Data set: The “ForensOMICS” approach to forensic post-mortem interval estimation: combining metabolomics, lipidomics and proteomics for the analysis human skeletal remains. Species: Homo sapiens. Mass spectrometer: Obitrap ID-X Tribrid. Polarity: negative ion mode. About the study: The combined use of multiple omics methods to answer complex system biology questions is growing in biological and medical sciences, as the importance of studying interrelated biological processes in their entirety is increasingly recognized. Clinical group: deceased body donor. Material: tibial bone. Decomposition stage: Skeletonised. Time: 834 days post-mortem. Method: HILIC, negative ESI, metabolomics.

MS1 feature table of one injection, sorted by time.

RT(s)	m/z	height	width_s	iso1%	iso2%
38	644.849	3.4e4	54	-	-
40	684.338	3.9e4	15	-	-
41	439.282	3.8e4	17	-	-
70	773.376	4.6e4	16	45	-
71	726.384	4.3e4	12	-	-
71	625.150	3.4e4	22	-	-
85	625.448	4.9e4	8	-	-
85	397.087	3.6e4	11	-	-
86	354.029	4.1e4	7	-	-
86	377.248	3.9e4	8	-	-
87	730.436	5.1e4	9	-	-
87	421.278	4.8e4	9	31	-
87	545.313	9.6e4	7	-	-
87	618.351	3.7e4	8	-	-
88	403.287	2.0e5	8	24	-
88	405.302	8.6e4	9	31	-
88	422.111	3.6e4	7	-	-
89	616.350	2.0e5	8	46	-
89	691.534	1.5e5	7	42	-
89	569.334	9.7e4	9	47	-
89	511.174	7.9e4	10	42	-
89	420.321	5.7e4	10	-	-
89	763.574	4.8e4	8	62	-
89	469.127	3.9e4	8	-	-
89	641.374	3.9e4	8	-	-
89	805.620	3.7e4	8	69	-
89	375.256	3.4e4	10	-	-
90	600.373	5.1e4	8	35	-
90	536.197	3.8e4	10	-	-
91	438.287	9.6e4	6	-	-
91	561.301	9.1e4	5	-	-
91	675.387	6.9e4	6	68	-
91	535.284	3.5e4	4	-	-
92	466.301	9.5e4	6	-	-
92	607.324	3.6e4	3	-	-
93	487.305	6.4e4	5	-	-
93	370.075	5.0e4	5	-	-
93	361.124	4.3e4	6	-	-
93	1000.464	4.0e4	4	-	-
93	1009.470	3.4e4	6	-	-
